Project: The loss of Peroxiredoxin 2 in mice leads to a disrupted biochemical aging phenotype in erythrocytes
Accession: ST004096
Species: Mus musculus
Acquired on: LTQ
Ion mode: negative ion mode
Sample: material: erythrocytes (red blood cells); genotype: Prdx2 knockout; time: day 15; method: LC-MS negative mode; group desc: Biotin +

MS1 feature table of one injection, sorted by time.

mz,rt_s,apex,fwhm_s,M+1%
395.0,320,8.4e3,2,-
177.2,320,7.9e3,13,-
528.7,320,7.2e3,2,-
499.1,320,4.0e3,3,-
615.3,320,3.4e3,2,-
534.2,320,3.3e3,4,-
735.3,320,3.0e3,5,-
531.6,320,1.5e4,3,21
266.3,320,1.3e4,2,-
349.2,320,1.3e4,1,-
871.2,320,1.2e4,5,-
206.3,320,1.2e4,3,-
390.0,320,1.2e4,2,-
414.9,320,1.2e4,4,-
245.2,320,1.1e4,6,-
130.2,320,1.1e4,3,-
624.3,320,1.0e4,2,-
828.3,320,9.4e3,3,-
638.6,320,9.2e3,4,-
538.3,320,6.1e3,5,-
706.0,320,5.8e3,4,-
795.3,320,4.4e3,3,-
614.3,320,4.2e3,1,-
631.9,320,4.0e3,3,-
579.5,320,3.6e3,3,-
605.5,320,3.5e3,4,-
629.4,320,3.5e3,4,-
722.1,320,3.4e3,3,-
697.6,320,3.4e3,3,-
753.6,320,3.2e3,3,-
860.5,321,1.4e4,2,-
376.2,321,1.4e4,3,-
520.8,321,1.3e4,3,30
483.5,321,1.0e4,3,-
652.0,321,9.8e3,3,-
480.4,321,8.8e3,3,-
503.1,321,8.7e3,3,-
380.3,321,8.4e3,3,-
522.4,321,8.1e3,3,-
793.8,321,8.0e3,3,-
